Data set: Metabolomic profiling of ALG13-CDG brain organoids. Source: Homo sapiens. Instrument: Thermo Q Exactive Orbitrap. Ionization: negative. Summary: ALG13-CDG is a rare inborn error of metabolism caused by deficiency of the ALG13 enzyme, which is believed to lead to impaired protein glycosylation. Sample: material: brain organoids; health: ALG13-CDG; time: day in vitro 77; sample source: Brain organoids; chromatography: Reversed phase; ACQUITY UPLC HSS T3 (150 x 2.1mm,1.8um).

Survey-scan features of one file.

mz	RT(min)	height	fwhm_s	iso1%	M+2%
291.007	34.67	5.3e6	9	-	-
469.030	34.69	9.1e6	14	14	-
551.033	34.69	3.9e6	14	-	-
373.010	34.69	3.7e6	18	11	3
455.014	34.69	2.1e6	15	14	-
731.033	34.69	6.8e5	11	24	-
619.020	34.70	6.1e5	16	25	-
633.036	34.71	1.9e6	13	-	-
715.038	34.71	1.2e6	13	25	-
537.017	34.71	1.1e6	15	16	-
701.023	34.71	5.2e5	12	19	-
552.036	34.71	5.2e5	14	-	-
130.944	34.74	1.0e7	8	-	-
142.020	34.79	6.7e6	6	-	-
87.045	34.86	1.0e7	2	-	-
130.944	34.86	9.0e6	2	-	-
115.921	34.87	1.6e7	3	-	-
130.944	34.88	8.3e6	4	-	-
127.001	34.88	8.0e6	2	-	-
127.001	34.90	7.3e6	10	-	-
142.020	34.90	5.1e6	12	-	-
119.035	34.91	3.8e6	31	-	-
115.921	34.93	1.5e7	2	-	-
130.944	34.93	7.6e6	5	-	-
365.031	34.95	1.4e6	10	10	14
285.026	34.95	5.0e5	12	-	-
428.000	34.96	8.0e5	18	-	-
447.035	34.96	7.8e5	10	18	14
203.023	34.97	1.6e6	18	6	-
299.006	34.97	1.2e6	3	-	-
187.010	34.97	8.6e5	17	-	-
202.029	34.97	7.4e5	15	-	-
399.980	34.97	5.1e5	90	-	-
283.028	34.98	3.1e6	14	5	-
236.971	34.98	1.9e6	6	-	-
201.026	35.00	1.1e7	18	13	2
413.984	35.01	5.4e5	20	11	-
87.045	35.02	8.5e6	4	-	-
156.991	35.02	1.4e6	51	-	-
396.981	35.04	7.6e5	25	-	-
381.009	35.04	5.8e5	24	-	-
345.996	35.05	9.1e5	27	11	-
331.981	35.08	6.0e5	31	-	-
289.970	35.08	5.4e5	34	-	-
303.986	35.09	1.0e6	27	-	-
314.978	35.14	3.3e6	29	-	-
299.006	35.14	2.4e6	33	9	-
235.999	35.15	3.6e6	25	7	-
221.983	35.19	7.1e6	27	2	-
233.976	35.19	6.9e5	29	-	-
263.994	35.20	1.2e7	25	7	2
261.998	35.20	7.0e5	25	10	11
390.964	35.21	7.8e5	22	-	-
119.035	35.22	3.2e6	3	-	-
231.978	35.22	1.4e6	24	-	-
218.006	35.22	1.2e6	36	-	-
87.045	35.23	7.3e6	5	-	-
189.980	35.23	5.4e5	34	-	-
291.988	35.24	2.5e6	27	9	-
235.963	35.24	1.1e6	27	-	-
103.920	35.24	7.3e5	29	-	-
239.949	35.24	6.4e5	24	-	-
249.978	35.25	7.8e6	30	2	1
207.968	35.25	3.9e6	28	4	-
230.980	35.25	2.0e6	28	7	8
202.988	35.25	1.3e6	47	-	-
189.957	35.25	6.0e5	25	-	-
87.045	35.26	6.8e6	3	-	-
218.960	35.26	1.6e6	31	-	-
221.958	35.29	7.9e5	5	-	-
87.045	35.38	6.6e6	7	-	-
119.035	35.39	3.3e6	4	-	-
87.045	35.44	6.2e6	2	-	-
158.939	35.46	5.8e6	33	-	-
119.035	35.46	3.3e6	3	-	-
119.035	35.50	2.8e6	2	-	-
158.939	35.56	7.0e6	20	-	-
119.035	35.56	3.3e6	5	-	-
87.045	35.57	6.2e6	7	-	-
87.045	35.62	4.8e6	3	-	-
119.035	35.67	3.1e6	6	-	-
119.035	35.73	3.0e6	3	-	-
115.921	35.76	1.2e7	12	-	-
87.045	35.76	5.3e6	3	-	-
119.035	35.76	3.1e6	2	-	-
221.958	35.78	1.7e6	30	-	-
130.944	35.80	4.8e6	6	-	-
87.045	35.82	4.7e6	4	-	-
116.929	35.89	5.4e6	2	-	-
119.035	35.94	3.1e6	5	-	-
87.045	35.99	4.9e6	2	-	-
116.929	36.01	5.6e6	5	-	-
130.944	36.01	4.6e6	4	-	-
115.921	36.05	1.1e7	7	-	-
236.971	36.05	7.8e6	60	-	-
116.929	36.05	6.7e6	6	-	-
87.045	36.05	5.1e6	5	-	-
158.939	36.05	4.9e6	17	-	-
119.035	36.05	3.3e6	6	-	-
221.958	36.05	2.0e6	16	-	-
87.045	36.08	4.4e6	3	-	-
221.958	36.09	1.9e6	2	-	-
221.958	36.12	2.0e6	4	-	-
115.921	36.14	9.0e6	3	-	-
119.035	36.16	3.4e6	7	-	-
116.929	36.17	6.1e6	4	-	-
141.017	36.18	1.5e7	3	-	-
221.958	36.20	1.9e6	2	-	-
116.929	36.23	6.6e6	5	-	-
221.958	36.25	1.9e6	3	-	-
141.017	36.29	1.7e7	24	-	-
130.944	36.29	4.2e6	6	-	-
221.958	36.29	1.8e6	3	-	-
116.929	36.30	6.6e6	3	-	-
115.921	36.32	1.1e7	13	-	-
236.971	36.32	9.0e6	34	-	-
158.939	36.32	5.0e6	30	-	-
130.944	36.34	4.3e6	5	-	-
119.035	36.36	3.2e6	9	-	-
221.958	36.38	2.1e6	2	-	-
119.035	36.43	3.4e6	8	-	-
116.929	36.44	7.3e6	12	-	-
87.045	36.45	4.3e6	11	-	-
221.958	36.45	2.0e6	6	-	-
116.929	36.50	6.1e6	4	-	-
221.958	36.52	2.1e6	5	-	-
235.978	36.58	9.4e5	38	-	-
87.045	36.59	4.1e6	15	-	-
158.939	36.63	4.8e6	19	-	-
221.958	36.64	2.2e6	6	-	-
119.035	36.66	3.7e6	18	-	-
115.921	36.67	8.5e6	3	-	-
221.958	36.69	1.9e6	3	-	-
221.958	36.77	2.0e6	7	-	-
141.017	36.81	1.5e7	11	-	-
115.921	36.91	8.9e6	7	-	-
116.929	36.93	7.5e6	6	-	-
158.939	36.93	4.2e6	6	-	-
119.035	36.96	4.0e6	8	-	-
